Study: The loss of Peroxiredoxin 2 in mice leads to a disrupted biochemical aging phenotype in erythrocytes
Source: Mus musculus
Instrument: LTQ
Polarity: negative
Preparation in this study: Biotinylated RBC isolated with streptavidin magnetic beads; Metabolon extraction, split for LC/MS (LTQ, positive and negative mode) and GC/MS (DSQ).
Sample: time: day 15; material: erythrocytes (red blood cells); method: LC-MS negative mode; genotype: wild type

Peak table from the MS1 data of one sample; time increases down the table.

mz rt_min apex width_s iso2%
328.7 1.08 1.5e3 11 -
206.1 1.08 1.4e3 5 -
246.9 1.09 1.7e3 4 -
108.1 1.10 5.9e3 72 -
363.1 1.11 1.6e3 4 -
302.9 1.11 1.4e4 2 11
197.0 1.11 1.2e4 3 -
167.1 1.11 6.3e3 3 -
338.1 1.11 5.1e3 4 16
235.0 1.11 2.9e3 4 -
251.0 1.11 2.2e3 5 -
237.1 1.11 1.4e3 3 -
249.1 1.11 1.3e3 4 -
148.2 1.12 6.0e3 4 -
212.3 1.12 5.2e3 4 -
196.2 1.12 4.6e3 4 -
302.1 1.12 2.6e3 4 -
341.1 1.12 2.4e3 3 -
631.1 1.12 2.2e3 2 -
422.9 1.12 2.0e3 3 -
301.0 1.13 1.3e3 13 -
325.1 1.14 2.4e3 4 -
120.3 1.17 2.8e3 3 -
244.8 1.17 2.7e3 5 -
381.1 1.17 1.3e3 2 -
156.2 1.19 1.8e3 15 -
222.1 1.19 1.3e3 11 -
320.6 1.21 1.5e3 13 -
364.2 1.23 1.8e3 7 -
330.6 1.23 1.6e3 6 -
333.5 1.23 1.3e3 4 -
528.1 1.24 2.0e3 2 -
566.2 1.26 2.6e3 3 -
327.1 1.27 1.6e3 6 -
360.1 1.27 1.5e3 2 -
181.1 1.27 4.0e3 3 -
326.1 1.27 3.2e3 2 -
336.8 1.27 1.5e3 3 -
374.4 1.27 1.3e3 3 -
252.0 1.28 2.3e3 3 -
458.9 1.28 1.6e3 2 -
748.4 1.28 1.5e3 3 19
264.1 1.28 1.5e3 4 -
375.1 1.28 1.3e3 4 -
355.1 1.29 1.7e3 3 -
396.7 1.29 1.6e3 2 -
268.1 1.29 1.6e3 3 -
260.4 1.30 1.3e3 6 -
320.6 1.30 1.3e3 5 -
696.3 1.30 1.3e3 2 -
679.3 1.31 1.5e3 2 -
679.9 1.31 1.4e3 2 -
757.0 1.31 1.4e3 3 -
540.2 1.32 4.2e3 2 -
699.7 1.32 2.5e3 2 -
757.6 1.32 2.2e3 2 -
683.8 1.32 2.1e3 2 -
694.3 1.32 1.8e3 1 -
682.1 1.32 1.7e3 2 -
236.8 1.32 1.3e3 4 -
692.2 1.33 1.8e3 2 -
329.5 1.33 1.4e3 3 -
274.2 1.34 1.3e4 2 -
358.2 1.34 1.5e3 3 -
224.2 1.34 5.7e3 2 -
329.0 1.35 1.7e3 5 -
328.2 1.36 2.7e3 4 -
373.1 1.36 1.4e3 2 -
466.0 1.37 4.0e3 1 25
309.2 1.37 1.8e3 3 -
375.1 1.37 1.5e3 3 -
407.0 1.37 7.2e3 2 -
242.0 1.38 1.5e3 3 -
240.4 1.39 3.1e3 2 -
344.4 1.39 1.7e3 4 -
436.9 1.39 1.3e3 2 -
670.1 1.40 2.3e3 1 -
300.8 1.40 1.8e3 6 -
178.4 1.40 5.0e3 4 -
222.3 1.40 2.7e3 5 -
372.8 1.40 1.8e3 3 -
266.3 1.40 1.5e3 3 -
266.9 1.41 7.3e3 3 -
402.4 1.41 3.0e3 3 -
193.1 1.41 2.9e3 4 -
217.0 1.41 2.8e3 3 -
191.1 1.41 2.0e3 6 -
233.1 1.41 2.0e3 4 -
459.1 1.41 1.9e3 2 -
376.2 1.41 1.9e3 3 -
327.0 1.41 1.8e3 9 -
545.1 1.41 1.5e3 4 -
477.0 1.41 1.3e3 2 -
194.2 1.42 1.1e4 2 -
130.2 1.42 7.8e3 2 -
270.2 1.42 2.5e3 3 -
156.3 1.42 2.4e3 4 -
289.2 1.42 1.8e3 3 -
330.6 1.42 1.5e3 7 -
305.3 1.42 1.4e3 3 -
362.1 1.43 1.7e3 3 -
207.1 1.44 4.0e3 3 -
586.1 1.44 1.7e3 2 -
285.4 1.44 1.7e3 6 -
328.9 1.45 1.7e3 2 -
308.1 1.45 1.7e3 3 -
261.0 1.47 2.2e3 5 -
239.1 1.48 1.9e3 5 -
512.2 1.49 1.6e3 2 -
268.1 1.49 1.3e3 8 -
329.0 1.49 1.3e3 3 -
372.5 1.51 1.8e3 2 -
247.0 1.51 1.4e3 4 -
302.1 1.52 2.4e3 3 -
244.2 1.52 1.7e3 9 -
378.2 1.52 1.6e3 2 -
299.2 1.52 1.5e3 8 -
182.2 1.52 4.4e3 6 -
376.2 1.52 1.4e3 3 -
287.8 1.52 1.3e3 7 -
363.1 1.53 4.9e3 2 -
240.1 1.53 3.1e3 2 -
355.1 1.53 2.5e3 2 -
364.2 1.53 2.5e3 4 -
242.2 1.53 1.6e3 8 -
303.3 1.53 1.5e3 1 -
259.2 1.54 4.3e3 2 -
237.2 1.54 3.3e3 2 -
206.2 1.54 2.1e3 3 -
160.3 1.55 2.2e3 23 -
280.4 1.55 1.4e3 12 -
156.3 1.56 2.3e3 6 -
353.3 1.56 2.0e3 2 -
373.0 1.56 1.4e3 5 -
328.8 1.58 1.4e3 2 -
132.3 1.59 3.7e3 3 -
110.2 1.59 1.7e3 2 -
236.1 1.60 3.4e3 2 -
258.1 1.61 1.6e3 1 -
420.2 1.62 2.2e3 4 -
244.2 1.64 1.4e3 6 -
193.1 1.65 2.7e3 2 -
662.2 1.66 4.4e3 2 19
190.2 1.66 4.0e3 3 -
228.2 1.67 3.8e3 2 -
398.1 1.67 3.3e3 2 -
497.9 1.67 1.7e3 1 -
381.0 1.68 1.6e3 2 -
251.1 1.69 4.1e3 3 -
443.1 1.69 2.6e3 2 21
662.1 1.71 4.1e3 2 28
513.1 1.72 2.5e3 2 25
338.6 1.72 1.4e3 6 -
383.2 1.72 1.7e3 2 -
256.2 1.73 9.4e3 3 -
421.0 1.73 1.7e3 2 -
266.4 1.75 1.3e3 10 -
530.2 1.75 1.3e3 2 -
397.2 1.75 2.3e3 2 -
390.2 1.78 1.4e3 3 -
457.1 1.78 2.2e3 2 -
518.7 1.79 3.4e3 2 -
498.0 1.79 1.7e3 2 -
472.9 1.79 1.3e3 5 -
372.6 1.81 1.8e3 9 -
338.3 1.81 1.3e3 4 -
341.3 1.83 1.8e3 3 -
192.1 1.84 2.4e3 3 -
202.3 1.84 1.3e3 6 -
244.8 1.85 2.7e3 6 -
342.5 1.85 1.5e3 5 -
228.3 1.86 3.4e3 5 -
122.3 1.87 1.4e4 2 -
272.1 1.87 2.2e3 5 -
286.5 1.87 1.4e3 4 -
478.7 1.88 2.3e3 3 -
519.0 1.88 2.1e3 3 -
301.1 1.88 2.0e3 9 -
675.9 1.88 1.8e3 2 -
323.9 1.88 1.8e3 3 -
520.0 1.88 1.4e3 3 -
480.7 1.89 5.1e3 3 -
239.2 1.89 3.8e3 3 -
608.2 1.89 2.3e3 2 -
250.2 1.89 1.6e3 9 -
363.2 1.89 1.4e3 4 -
479.8 1.89 1.4e3 2 -
233.9 1.90 1.5e4 1 -
268.1 1.90 3.9e3 3 -
434.0 1.90 3.0e3 2 -
715.4 1.90 2.6e3 2 -
232.2 1.90 2.6e3 5 -
363.0 1.90 2.2e3 3 -
607.6 1.90 1.6e3 3 -
383.2 1.90 1.6e3 2 -
246.0 1.90 1.5e3 6 -
170.2 1.91 5.7e3 2 -
367.3 1.91 4.8e3 2 7
233.2 1.91 4.2e3 3 -
344.2 1.91 3.7e3 2 -
208.1 1.91 2.7e3 2 -
562.2 1.91 2.5e3 2 -
205.1 1.91 2.5e3 8 -
359.1 1.91 1.8e3 2 -
275.1 1.91 1.5e3 4 -
366.5 1.91 1.3e3 2 -
226.1 1.91 1.7e3 17 -
451.0 1.91 1.4e3 4 -
138.1 1.92 5.9e3 5 -
377.0 1.92 2.5e3 2 -
443.1 1.92 2.2e3 3 -
473.1 1.92 1.3e3 3 -
204.3 1.92 1.3e3 5 -
295.2 1.93 6.5e3 2 -
220.2 1.93 1.4e3 5 -
223.1 1.94 8.1e3 2 -
244.9 1.94 3.4e3 13 -
441.2 1.94 2.4e3 3 -
328.6 1.94 2.4e3 8 -
345.3 1.94 2.0e3 2 20
156.3 1.95 2.3e3 4 -
221.1 1.96 3.4e3 2 -
266.2 1.96 1.6e3 4 -
306.2 1.96 1.3e3 7 -
178.2 1.97 6.4e3 2 -
330.6 1.97 1.5e3 8 -
328.1 1.97 1.4e3 5 -
316.9 1.99 1.9e3 3 -
363.0 2.00 2.1e3 3 -
244.2 2.00 1.7e3 7 -
122.3 2.01 1.3e4 2 -
297.3 2.01 4.4e3 3 -
132.2 2.01 4.0e3 16 -
444.1 2.01 2.1e3 3 -
273.1 2.01 1.3e3 7 -
128.3 2.02 1.9e3 10 -
250.8 2.04 2.2e3 4 -
259.0 2.04 1.5e3 6 -
443.1 2.05 7.8e3 2 -
427.0 2.05 2.3e3 3 -
372.4 2.05 1.7e3 4 -
330.4 2.08 1.3e3 3 -
483.2 2.09 1.4e3 2 -
312.6 2.09 1.3e3 11 -
206.2 2.10 1.6e3 10 -
237.2 2.10 1.4e3 2 -
221.9 2.10 3.2e3 3 -
485.2 2.10 2.5e3 2 -
272.7 2.10 1.3e3 3 -
228.9 2.11 6.0e3 12 -
250.4 2.11 1.8e3 5 -
313.6 2.11 1.3e3 5 -
329.9 2.12 1.6e3 3 -
328.0 2.12 1.4e3 2 -
160.3 2.13 1.3e3 7 -
439.3 2.14 1.4e4 3 7
624.2 2.14 9.3e3 3 -
291.9 2.14 5.5e3 3 -
648.7 2.14 2.8e3 2 -
647.6 2.14 2.7e3 4 -
663.7 2.14 2.2e3 5 29
940.0 2.14 1.9e3 2 -
939.3 2.15 3.7e3 2 -
647.2 2.15 3.0e3 3 -
307.9 2.15 2.9e3 3 -
455.2 2.15 2.5e3 4 26
244.2 2.15 2.2e3 3 -
938.5 2.15 1.7e3 2 -
320.6 2.15 1.7e3 5 -
268.1 2.15 1.6e3 3 -
446.1 2.15 1.3e3 3 -
339.2 2.16 7.8e3 2 12
270.2 2.16 2.3e3 4 -
834.0 2.16 1.8e3 3 -
414.3 2.16 1.4e3 2 -
859.4 2.16 1.4e3 2 -
267.3 2.16 2.4e3 5 -
670.3 2.16 2.1e3 2 -
438.2 2.16 1.8e3 2 -
329.9 2.18 1.4e3 5 -
122.4 2.19 1.3e4 2 -
236.3 2.19 1.3e3 9 -
381.2 2.20 1.8e3 3 -
314.1 2.20 1.4e3 5 -
502.6 2.21 1.3e3 2 -
417.3 2.22 2.0e3 2 -
120.3 2.22 3.3e3 24 -
192.1 2.22 3.2e3 2 -
261.1 2.22 1.6e3 7 -
784.2 2.23 3.0e3 2 -
156.4 2.23 2.0e3 4 -
225.1 2.23 1.9e3 5 -
191.1 2.24 3.0e3 3 -
453.1 2.25 1.6e3 2 -
286.6 2.25 1.3e3 5 -
350.7 2.25 1.4e3 4 -
356.9 2.26 1.3e3 5 -
419.1 2.28 2.1e3 1 -
333.6 2.28 1.5e3 6 -
344.7 2.28 1.3e3 6 -
391.1 2.31 2.1e3 3 -
223.0 2.31 2.0e3 3 -
326.4 2.33 1.3e3 5 -
476.0 2.34 1.6e3 3 -
383.2 2.35 8.3e3 2 -
328.8 2.36 2.2e3 5 -
329.4 2.38 1.3e3 8 -
156.2 2.38 2.5e3 8 -
280.4 2.38 2.2e3 15 -
327.0 2.38 1.6e3 3 -
372.2 2.38 1.5e3 3 -
373.1 2.40 1.8e3 3 -
218.2 2.41 2.0e3 5 -
330.1 2.41 1.4e3 2 -
206.1 2.42 5.1e3 2 -
210.1 2.42 1.8e3 4 -
235.0 2.42 1.5e3 5 -
144.3 2.43 4.4e3 27 -
356.8 2.43 1.3e3 4 -
238.2 2.44 3.0e3 3 -
239.1 2.44 2.2e3 5 -
316.5 2.44 1.9e3 17 -
299.3 2.44 1.5e3 5 -
250.3 2.44 2.8e3 2 -
334.8 2.44 1.9e3 3 -
286.5 2.44 1.6e3 10 -
216.7 2.44 1.6e3 5 -
417.2 2.45 2.4e3 2 -
350.4 2.45 1.7e3 5 -
400.8 2.46 1.3e3 5 -
126.3 2.47 1.4e4 2 -
245.1 2.47 2.0e3 6 -
333.3 2.47 1.7e3 6 -
272.1 2.48 5.9e3 3 -
315.0 2.48 1.7e3 4 -
259.0 2.48 1.7e3 14 -
264.3 2.48 1.5e3 4 -
246.1 2.48 1.3e3 19 -
237.2 2.49 2.6e3 5 -
315.6 2.49 1.9e3 6 -
432.8 2.50 1.4e3 2 -
328.2 2.51 1.7e3 7 -
427.3 2.52 1.0e4 2 -
222.3 2.52 1.4e3 3 -
353.4 2.52 1.4e3 3 -
329.1 2.53 1.7e3 7 -
148.2 2.54 1.0e4 2 -
301.1 2.54 2.0e3 23 -
313.2 2.54 1.6e3 7 -
365.2 2.56 1.6e3 5 -
247.0 2.56 1.4e3 5 -
357.1 2.57 2.4e3 2 -
300.8 2.57 1.9e3 8 -
558.1 2.57 1.4e3 4 -
240.1 2.57 1.4e3 5 -
144.3 2.58 4.3e3 3 -
267.1 2.58 2.5e3 18 -
316.7 2.59 3.9e3 5 -
259.4 2.59 1.3e3 3 -
574.1 2.60 1.5e3 4 -
389.1 2.60 4.9e3 2 -
327.2 2.60 1.7e3 5 -
400.6 2.61 1.3e3 9 -
194.2 2.63 6.1e3 4 -
276.5 2.63 1.5e3 2 -
330.6 2.64 1.7e3 13 -
294.6 2.64 1.5e3 3 -
366.5 2.64 1.3e3 4 -
363.6 2.65 2.0e3 2 -
228.3 2.66 4.8e3 7 -
373.5 2.66 2.0e3 5 -
252.3 2.66 1.3e3 5 -
344.8 2.66 1.3e3 10 -
286.7 2.67 4.5e3 3 -
328.5 2.67 2.7e3 9 -
418.4 2.67 1.4e3 11 -
471.3 2.67 6.7e3 2 -
225.1 2.67 2.5e3 4 -
266.7 2.67 2.2e3 4 -
417.4 2.67 1.7e3 4 -
606.6 2.68 1.4e3 3 -
441.2 2.68 1.3e3 3 -
245.1 2.69 2.4e3 2 -
237.1 2.69 2.4e3 5 -
326.3 2.69 1.4e3 5 -
265.1 2.69 1.3e3 8 -
187.1 2.70 8.7e3 2 -
316.5 2.70 2.2e3 6 -
202.3 2.70 1.9e3 5 -
258.7 2.70 1.6e3 5 -
246.8 2.70 1.3e3 6 -
367.0 2.71 3.2e3 4 -
204.2 2.71 1.8e3 5 -
259.8 2.71 1.6e3 4 -
260.1 2.72 1.3e3 4 -
369.1 2.73 1.4e3 4 -
238.1 2.73 5.3e3 2 -
203.0 2.73 5.2e3 3 -
233.1 2.73 2.0e3 6 -
275.0 2.73 1.6e3 8 -
